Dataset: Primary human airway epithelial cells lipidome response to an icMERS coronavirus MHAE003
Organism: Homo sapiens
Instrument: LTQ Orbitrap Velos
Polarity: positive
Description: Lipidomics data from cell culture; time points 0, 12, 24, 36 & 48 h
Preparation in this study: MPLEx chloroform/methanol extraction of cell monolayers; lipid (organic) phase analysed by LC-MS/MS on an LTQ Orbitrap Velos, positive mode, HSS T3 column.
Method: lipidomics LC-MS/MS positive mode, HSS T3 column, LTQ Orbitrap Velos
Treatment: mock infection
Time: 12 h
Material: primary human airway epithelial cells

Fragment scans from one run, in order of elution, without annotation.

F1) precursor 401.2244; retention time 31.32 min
345.316 100
346.176 14

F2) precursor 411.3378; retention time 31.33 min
138.973 14
155.187 84
227.131 14
287.331 32
289.730 20
295.197 16
327.341 30
341.684 18
350.765 21
353.168 40
356.426 100
367.408 22
378.680 20
394.436 84

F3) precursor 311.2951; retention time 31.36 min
81.080 57
123.162 63
141.061 31
149.178 100
163.146 69
167.207 40
209.205 25
214.255 36

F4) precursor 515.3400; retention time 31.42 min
385.192 4
403.203 17
441.255 35
459.266 100

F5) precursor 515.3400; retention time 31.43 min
441.418 21
459.421 100
460.054 7
497.451 10

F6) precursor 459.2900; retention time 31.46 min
347.142 7
402.228 32
403.232 100
441.255 14

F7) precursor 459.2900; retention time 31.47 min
401.404 10
402.377 68
403.324 100
404.003 6
441.504 5

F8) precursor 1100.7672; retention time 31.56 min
227.250 100
359.366 11
487.444 4
531.509 4
857.814 6
1083.879 39

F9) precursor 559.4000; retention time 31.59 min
228.273 100
359.339 20
362.907 45
384.971 28
407.076 16
459.797 22
497.516 98
498.509 74
515.519 77
516.495 40
540.642 34
541.621 97
542.628 22
551.052 89

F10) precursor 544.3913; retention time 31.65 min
451.805 9
453.286 10
457.438 75
481.568 18
484.021 11
484.758 12
486.755 20
488.442 31
499.536 12
508.880 16
525.669 35
526.665 100
527.510 33
528.560 12

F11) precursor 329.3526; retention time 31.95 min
129.131 12
149.198 11
183.201 11
191.013 11
209.216 11
251.126 36
253.130 48
255.246 11
273.292 59
283.310 11
285.294 29
299.028 32
299.676 41
311.384 100

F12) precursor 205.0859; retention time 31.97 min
109.868 10
121.079 16
135.080 61
147.188 19
164.032 18
170.197 11
187.222 100
188.230 60

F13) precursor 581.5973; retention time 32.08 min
299.073 100
507.589 6
518.569 7
521.594 10
525.560 6
562.942 7
563.646 26
564.639 20

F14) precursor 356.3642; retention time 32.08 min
97.101 5
103.076 9
226.254 8
285.010 18
286.010 38
287.006 13
295.299 44
296.332 11
297.335 6
310.314 6
310.347 27
338.341 100

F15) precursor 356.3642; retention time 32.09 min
177.220 9
209.173 5
267.334 30
268.226 35
269.155 14
314.683 5
320.684 5
339.406 100
340.358 7

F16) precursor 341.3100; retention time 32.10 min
99.107 11
103.118 9
123.158 100
131.139 4
137.175 73
151.182 45
159.172 6
163.209 5
268.287 6
305.346 5
324.338 6
325.212 5

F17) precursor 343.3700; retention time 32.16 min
95.110 73
137.074 41
149.177 22
154.190 27
272.771 51
299.283 100
301.267 23
324.872 56

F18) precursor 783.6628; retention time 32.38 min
598.808 8
600.818 10
653.715 9
685.810 8
696.781 8
698.016 9
698.879 7
709.713 10
720.671 8
723.700 33
724.717 100
725.867 18
765.880 32
766.844 6

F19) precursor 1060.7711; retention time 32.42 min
227.238 100
359.308 13
1044.062 25

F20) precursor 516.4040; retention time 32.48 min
227.285 5
345.418 5
453.555 10
456.324 7
457.489 10
458.558 5
459.478 4
460.508 13
471.451 100
480.536 6
486.334 5
497.843 8
499.542 17
507.614 6

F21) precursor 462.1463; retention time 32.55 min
319.313 19
445.259 100

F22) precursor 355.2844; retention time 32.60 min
113.105 14
131.061 39
243.292 100
244.146 9
267.211 20
268.261 6
299.347 21

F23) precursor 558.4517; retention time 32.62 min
364.439 10
459.524 9
473.417 10
495.567 26
497.394 15
498.391 16
499.509 12
500.557 18
513.522 16
515.581 18
523.501 19
539.701 17
540.585 73
541.595 100

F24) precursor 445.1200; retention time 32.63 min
341.187 5
429.264 100

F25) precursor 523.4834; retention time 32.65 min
239.075 7
383.371 15
385.445 5
465.490 20
476.671 9
477.515 4
478.517 7
487.694 12
505.436 100
506.527 95
507.228 6

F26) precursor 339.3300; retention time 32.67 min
95.122 17
123.119 11
124.994 12
135.116 13
137.118 18
149.154 10
177.227 11
225.097 12
255.296 9
265.328 12
279.291 17
303.367 100
309.384 13
322.381 24

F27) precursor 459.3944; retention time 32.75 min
132.146 6
137.131 20
175.153 30
291.311 7
319.351 8
357.436 5
367.664 9
399.473 19
401.462 33
403.427 100
423.352 13
431.664 6
440.816 8
442.520 22

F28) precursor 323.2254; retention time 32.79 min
95.086 2
97.101 1
109.101 2
111.117 1
113.060 1
123.117 2
137.132 1
151.148 1
305.283 1
323.226 100

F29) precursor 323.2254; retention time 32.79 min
81.069 4
137.104 5
139.099 5
153.140 5
155.149 4
165.216 8
169.217 6
196.980 10
203.204 4
305.360 100

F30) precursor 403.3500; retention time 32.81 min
175.200 13
176.198 15
202.227 7
216.270 7
217.240 6
230.255 11
244.302 8
255.280 7
258.272 12
271.332 8
272.342 19
310.378 8
367.425 56
385.474 100

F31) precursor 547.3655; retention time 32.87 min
433.677 4
471.383 6
484.677 5
487.589 14
489.535 20
490.513 8
491.437 13
502.521 4
511.676 15
514.691 16
528.638 17
529.613 100
530.487 30
538.329 5

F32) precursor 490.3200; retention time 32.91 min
321.123 4
322.129 7
377.188 40
378.191 100
433.249 11
434.253 67
490.316 18

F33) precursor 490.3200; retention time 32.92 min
378.357 7
433.430 22
434.453 100
473.560 30

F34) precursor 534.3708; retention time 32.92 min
321.125 7
377.188 100
433.250 97
489.313 29

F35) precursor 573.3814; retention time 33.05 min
460.945 8
491.594 9
509.678 7
513.477 21
514.603 8
516.543 8
522.712 10
528.736 13
529.705 7
537.761 14
538.667 14
554.669 44
555.583 100
556.619 22

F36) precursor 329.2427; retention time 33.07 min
189.049 8
245.311 9
251.235 13
253.100 22
255.307 14
259.136 6
269.204 21
271.215 6
273.241 37
279.320 5
283.315 13
284.297 8
301.367 6
311.348 100

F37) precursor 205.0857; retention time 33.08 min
100.089 9
143.055 4
148.193 15
149.185 69
149.961 8
163.131 91
178.046 5
187.210 100

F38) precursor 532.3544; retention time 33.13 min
361.435 13
406.402 22
469.555 16
472.513 22
473.417 20
474.470 39
475.568 30
476.474 64
487.545 13
489.512 39
497.662 16
513.721 20
514.626 100
515.516 46

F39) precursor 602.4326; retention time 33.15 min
489.579 6
515.505 100
539.637 4
544.670 7
546.472 6
557.653 6
566.583 5
583.725 7
584.586 24
585.649 18

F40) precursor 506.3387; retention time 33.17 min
365.674 5
433.499 13
443.414 10
447.492 5
448.528 16
450.526 9
464.495 11
470.795 12
471.543 9
487.765 11
488.575 100
489.575 29
497.359 9
498.071 7

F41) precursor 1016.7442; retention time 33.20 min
227.207 100
255.278 7
271.278 6
999.909 12

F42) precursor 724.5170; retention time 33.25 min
196.229 24
199.192 28
440.249 10
599.770 19
600.752 17
625.764 100
626.789 45
630.666 18
639.281 11
664.670 12
681.813 13
706.011 23
706.771 68
707.794 24

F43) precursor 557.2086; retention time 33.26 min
340.182 11
472.417 4
538.726 10
539.698 34
540.405 100

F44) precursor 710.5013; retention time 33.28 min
195.074 19
196.201 100
196.942 4
569.641 5
692.764 5

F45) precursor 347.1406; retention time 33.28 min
197.036 17
215.047 4
291.078 100
347.141 56

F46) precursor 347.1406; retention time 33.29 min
291.219 100
291.904 12

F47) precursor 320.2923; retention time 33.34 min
123.931 87
126.139 19
142.817 19
148.949 33
181.987 57
194.052 18
223.260 23
261.193 20
278.757 44
284.350 55
286.737 23
292.188 96
303.333 100
304.144 60

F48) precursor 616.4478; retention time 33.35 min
476.430 14
503.607 26
515.465 100
516.580 30
517.526 92
518.545 20
529.603 44
556.559 13
558.642 13
571.474 25
597.838 19
598.679 52
599.554 61
607.528 16

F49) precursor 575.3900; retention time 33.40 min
462.287 5
463.424 14
515.587 17
516.591 28
517.703 18
519.002 26
519.745 11
529.666 13
530.563 100
531.806 6
539.691 8
556.719 11
557.630 44
558.600 10

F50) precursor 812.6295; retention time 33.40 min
120.966 17
184.073 32
207.998 100
605.549 27
627.531 13

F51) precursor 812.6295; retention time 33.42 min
184.166 16
208.040 76
515.603 28
605.759 77
627.712 67
671.812 12
714.843 44
725.694 100
727.767 19
753.714 34
754.753 13
769.832 14
778.762 11
794.816 53

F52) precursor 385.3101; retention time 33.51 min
99.136 15
103.143 4
147.165 5
189.179 100
190.055 6
284.696 10
287.332 5
311.371 8
315.750 6
327.344 13
329.400 37
337.887 4
342.690 4

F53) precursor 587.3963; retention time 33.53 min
459.502 12
513.357 13
515.443 14
527.397 26
528.406 13
529.555 35
531.463 15
543.429 14
551.724 11
552.571 14
568.856 12
569.635 100
570.583 17
578.950 12

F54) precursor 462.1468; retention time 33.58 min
319.370 25
444.764 23
445.371 100

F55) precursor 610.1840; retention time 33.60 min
149.045 16
167.055 6
221.084 25
239.095 17
281.051 11
285.010 29
299.062 22
344.976 5
355.070 100
400.985 10
415.036 10
418.995 8

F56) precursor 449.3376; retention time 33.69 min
181.220 17
305.381 19
337.395 15
363.703 16
365.408 23
375.455 71
388.670 20
392.657 25
393.440 42
404.481 15
407.479 31
430.777 39
432.474 100
433.317 83

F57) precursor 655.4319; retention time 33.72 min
227.257 13
255.281 14
370.654 13
453.493 9
524.770 12
570.467 17
595.547 28
596.441 12
597.645 29
599.507 27
610.712 22
619.657 10
637.583 100
638.714 69

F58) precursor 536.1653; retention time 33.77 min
149.045 46
167.055 18
221.084 9
223.063 9
225.043 4
239.095 6
281.051 53
299.062 100
341.018 7
344.976 20
359.028 16
415.036 44

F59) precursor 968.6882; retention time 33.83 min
227.251 100
227.868 12
487.495 5
531.566 4
594.328 6
951.809 23

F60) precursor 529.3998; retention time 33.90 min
417.486 12
447.981 7
453.549 7
455.004 9
455.651 12
466.721 10
469.573 15
471.404 19
473.526 100
493.713 8
510.623 11
511.509 72
512.412 21
513.211 7
